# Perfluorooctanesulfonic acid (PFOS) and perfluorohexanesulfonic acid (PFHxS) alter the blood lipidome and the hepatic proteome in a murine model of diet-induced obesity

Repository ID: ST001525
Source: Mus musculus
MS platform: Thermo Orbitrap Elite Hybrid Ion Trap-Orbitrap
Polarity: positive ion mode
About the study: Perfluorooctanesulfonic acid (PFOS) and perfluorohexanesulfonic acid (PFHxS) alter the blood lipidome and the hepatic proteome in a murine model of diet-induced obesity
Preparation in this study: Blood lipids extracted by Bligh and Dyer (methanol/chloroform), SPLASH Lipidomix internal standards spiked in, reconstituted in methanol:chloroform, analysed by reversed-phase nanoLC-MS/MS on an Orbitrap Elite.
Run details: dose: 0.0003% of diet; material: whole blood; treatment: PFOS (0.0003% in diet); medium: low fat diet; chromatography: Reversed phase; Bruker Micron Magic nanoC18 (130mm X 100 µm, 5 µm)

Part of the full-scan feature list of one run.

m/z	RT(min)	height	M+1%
414.061	31.52	1.4e4	24
454.053	31.52	3.2e3	29
432.072	31.52	1.7e3	33
694.396	31.52	1.1e3	-
704.917	31.56	1.9e3	65
419.315	31.58	1.5e3	-
376.202	31.58	1.5e3	-
713.431	31.58	1.4e3	88
594.340	31.58	1.3e3	-
431.892	31.58	1.1e3	-
715.907	31.58	1.0e3	92
584.356	31.58	9.7e2	-
850.251	31.61	2.8e3	-
735.443	31.66	1.2e3	62
489.248	31.66	1.1e3	-
475.780	31.66	1.0e3	-
486.772	31.66	9.4e2	-
737.921	31.66	9.4e2	77
816.215	31.68	1.7e3	58
633.369	31.68	1.3e3	-
726.930	31.68	1.3e3	92
718.416	31.72	1.8e3	71
443.141	31.72	1.2e3	-
740.429	31.72	1.1e3	-
506.307	31.74	9.7e2	-
759.933	31.74	9.6e2	61
601.189	31.77	3.5e3	28
449.149	31.77	1.4e3	-
383.204	31.77	9.5e2	-
651.145	31.80	4.0e3	55
670.174	31.80	1.2e3	-
557.095	31.80	1.1e3	-
740.931	31.80	9.8e2	-
684.203	31.84	1.9e4	53
612.180	31.84	1.5e4	-
758.221	31.84	3.8e3	70
471.184	31.84	3.5e3	-
377.230	31.84	3.2e3	24
387.098	31.84	1.8e3	-
742.195	31.84	1.7e3	75
